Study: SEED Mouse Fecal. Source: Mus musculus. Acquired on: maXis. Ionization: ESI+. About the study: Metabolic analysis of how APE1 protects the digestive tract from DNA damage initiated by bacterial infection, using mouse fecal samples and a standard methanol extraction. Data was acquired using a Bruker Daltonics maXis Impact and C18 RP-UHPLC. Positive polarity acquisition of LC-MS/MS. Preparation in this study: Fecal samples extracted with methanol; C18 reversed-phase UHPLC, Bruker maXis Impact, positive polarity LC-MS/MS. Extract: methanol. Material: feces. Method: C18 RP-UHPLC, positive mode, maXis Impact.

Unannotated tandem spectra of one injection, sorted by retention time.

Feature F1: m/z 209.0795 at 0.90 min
HIGH, over 20%	128.050; 144.045; 146.061; 148.041; 162.056
MID, 5 to 20%	103.056; 108.051; 116.051; 118.066; 129.055; 134.060; 135.093; 145.049; 147.063; 149.103; 163.057; 163.087; 207.148

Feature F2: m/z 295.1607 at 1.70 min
HIGH, over 20%	86.096; 107.050; 123.081; 136.062; 206.119
MID, 5 to 20%	81.070; 84.083; 121.102; 123.045; 137.065; 145.030; 149.057; 207.121; 219.098; 237.111; 293.173
LOW, up to 5%	128.107; 165.053

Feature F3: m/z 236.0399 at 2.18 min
HIGH, over 20%	144.044; 162.056; 163.061
MID, 5 to 20%	110.068; 116.052; 123.082; 148.041; 151.121; 164.072; 172.006; 174.025; 188.073; 192.033; 202.015; 203.019; 206.012; 210.040; 218.012

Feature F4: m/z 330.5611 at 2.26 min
HIGH, over 20%	162.056
MID, 5 to 20%	144.045; 163.059; 174.024; 202.018; 220.028; 238.040; 246.008; 264.019; 282.030
LOW, up to 5%	134.061; 190.050; 192.034; 200.002; 206.012; 208.061; 210.045; 256.050

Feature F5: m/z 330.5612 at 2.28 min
HIGH, over 20%	162.055; 246.008; 264.018
MID, 5 to 20%	144.045; 163.059; 202.018; 220.030; 238.039; 282.029
LOW, up to 5%	174.024; 184.009; 190.050; 192.035; 200.003; 206.012; 210.045; 254.035; 256.050

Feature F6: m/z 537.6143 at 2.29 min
HIGH, over 20%	162.056; 190.051; 208.061; 246.008; 264.019; 282.029; 453.061
MID, 5 to 20%	163.059; 454.064; 471.073
LOW, up to 5%	191.055; 209.065; 236.040; 283.032; 300.041; 332.095; 455.061; 472.076

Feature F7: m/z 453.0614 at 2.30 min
HIGH, over 20%	162.054; 202.018; 238.039; 246.010; 264.018; 282.029
MID, 5 to 20%	190.050; 218.010; 220.029; 230.045; 236.024; 247.011; 249.112; 256.048; 265.025; 283.032; 300.038; 453.062

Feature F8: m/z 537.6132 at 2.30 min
HIGH, over 20%	162.056; 190.051; 208.061; 246.009; 264.019; 282.030; 453.060
MID, 5 to 20%	163.060; 454.065; 471.071
LOW, up to 5%	191.053; 209.065; 247.011; 265.024; 283.034; 300.039; 332.094; 455.065

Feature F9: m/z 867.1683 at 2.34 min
HIGH, over 20%	453.061; 454.063
MID, 5 to 20%	282.029; 471.071
LOW, up to 5%	246.007; 264.017; 455.063; 472.074; 698.061

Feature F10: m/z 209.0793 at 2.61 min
HIGH, over 20%	144.045; 162.056
MID, 5 to 20%	116.050; 134.062; 145.049; 161.115; 163.059; 164.105; 178.121
LOW, up to 5%	79.052; 84.959; 117.053; 121.099; 135.061; 148.040; 162.091; 189.140; 207.149

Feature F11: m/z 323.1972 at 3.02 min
HIGH, over 20%	120.081; 164.108
MID, 5 to 20%	72.081; 84.083; 103.021; 103.054; 110.073; 121.084; 129.103; 131.072; 132.047; 146.097; 149.073; 165.109; 191.085; 196.095; 303.141; 323.195

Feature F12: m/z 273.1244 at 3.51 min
HIGH, over 20%	84.082; 162.056; 273.123
MID, 5 to 20%	144.043; 163.059
LOW, up to 5%	95.087; 108.044; 120.079; 134.059; 134.099; 145.054; 145.105; 149.058; 171.113; 175.091; 191.072; 199.129; 201.057

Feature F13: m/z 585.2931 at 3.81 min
HIGH, over 20%	166.051; 295.167; 585.293
MID, 5 to 20%	116.072; 120.081; 122.061; 126.056; 138.056; 167.054; 181.098; 251.141; 263.140; 541.266
LOW, up to 5%	108.046; 276.171; 279.168; 296.169; 323.163

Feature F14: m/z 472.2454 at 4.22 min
HIGH, over 20%	180.103
MID, 5 to 20%	110.073; 120.083; 156.078; 168.066; 169.135; 181.106; 187.107; 197.129; 211.066; 229.076; 303.170; 304.177; 333.172; 347.159; 351.187; 369.193; 451.170

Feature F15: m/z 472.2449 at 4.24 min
HIGH, over 20%	180.103; 347.161
MID, 5 to 20%	168.066; 181.106; 303.170; 348.164
LOW, up to 5%	124.076; 304.175; 369.193; 433.156

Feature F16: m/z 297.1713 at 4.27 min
HIGH, over 20%	110.061; 124.076; 125.084; 126.091; 136.077; 164.072; 211.124; 212.131; 225.140; 271.145; 285.161
MID, 5 to 20%	83.087; 180.102; 226.146; 269.130; 270.136; 283.143; 286.164

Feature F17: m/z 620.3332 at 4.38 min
HIGH, over 20%	250.108; 393.972; 455.989; 475.995; 477.990; 540.007; 558.017
MID, 5 to 20%	206.119; 289.945; 331.956; 351.962; 363.194; 373.179; 395.968; 413.977; 415.975; 466.236; 541.009

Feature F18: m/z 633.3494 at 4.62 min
HIGH, over 20%	264.124; 377.206; 405.202
MID, 5 to 20%	86.096; 197.078; 229.155; 265.126; 329.154; 331.162; 341.186; 359.198; 378.211; 406.206; 518.281
LOW, up to 5%	262.112; 387.198; 631.310; 631.347

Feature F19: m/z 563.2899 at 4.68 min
HIGH, over 20%	177.056; 181.133; 225.160; 253.156; 263.139; 355.266; 411.222; 429.234; 447.244; 527.199; 545.208; 561.340
MID, 5 to 20%	116.071; 120.081; 273.165; 393.207; 491.176; 509.191

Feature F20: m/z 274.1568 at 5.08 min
HIGH, over 20%	176.017; 186.184; 218.028; 246.023
MID, 5 to 20%	109.101; 147.027; 155.050; 173.061; 175.024; 177.024; 190.033; 195.137; 202.031; 215.117; 224.124; 247.024; 258.057; 261.046

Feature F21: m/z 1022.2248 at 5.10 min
HIGH, over 20%	355.264; 373.274; 374.277; 391.284
MID, 5 to 20%	337.253; 356.267; 392.288; 817.580
LOW, up to 5%	159.117; 338.257; 357.270; 375.281; 393.292; 818.583

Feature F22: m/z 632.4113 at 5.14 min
HIGH, over 20%	355.264; 373.276; 429.233; 447.242; 465.251; 483.263; 632.410
MID, 5 to 20%	123.042; 181.084; 197.079; 211.096; 329.153; 337.252; 345.145; 353.248; 356.270; 386.198; 448.245

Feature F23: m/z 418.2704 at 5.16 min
HIGH, over 20%	112.113; 146.097; 166.087; 259.180; 295.144
MID, 5 to 20%	130.065; 147.100; 180.101; 296.149
LOW, up to 5%	121.105; 135.118; 149.098; 161.131; 167.071; 188.142; 260.183; 271.200; 281.126

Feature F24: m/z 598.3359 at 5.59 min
HIGH, over 20%	162.055; 190.050; 208.060
MID, 5 to 20%	146.061; 163.059; 191.054; 209.064; 355.264
LOW, up to 5%	337.252

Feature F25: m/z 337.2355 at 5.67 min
HIGH, over 20%	337.234
MID, 5 to 20%	99.044; 109.102; 119.086; 121.101; 123.081; 131.087; 173.133; 191.106; 246.007; 279.154; 282.028; 321.254; 335.219
LOW, up to 5%	83.050; 117.072; 159.115; 277.139

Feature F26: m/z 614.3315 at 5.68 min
HIGH, over 20%	162.055; 355.263
MID, 5 to 20%	99.045; 121.101; 123.042; 131.069; 163.059; 190.049; 195.101; 206.044; 207.100; 208.060; 209.080; 224.058; 237.110; 297.125; 337.235; 353.198

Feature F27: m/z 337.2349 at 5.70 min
HIGH, over 20%	335.220; 337.233
MID, 5 to 20%	97.069; 109.101; 123.080; 133.066; 133.102; 135.118; 149.096; 159.117; 173.132; 187.148; 220.027; 227.181; 277.142; 282.025; 321.259; 335.176

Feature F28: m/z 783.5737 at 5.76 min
HIGH, over 20%	309.258; 355.263; 356.267; 373.273; 374.277; 391.284
MID, 5 to 20%	310.261; 337.253; 338.257; 357.277; 392.287
LOW, up to 5%	145.102; 215.180; 245.154; 319.242; 327.268; 358.281; 375.281

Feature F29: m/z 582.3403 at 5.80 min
HIGH, over 20%	146.060; 174.055; 192.066
MID, 5 to 20%	147.064; 162.055; 175.058; 193.068; 355.263
LOW, up to 5%	128.050; 208.061; 337.251; 356.268

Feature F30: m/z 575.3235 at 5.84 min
HIGH, over 20%	271.180; 299.175; 319.180
MID, 5 to 20%	123.041; 123.079; 137.058; 158.097; 197.076; 206.102; 209.077; 229.157; 235.130; 272.184; 300.180; 320.185; 329.157; 347.178; 412.256
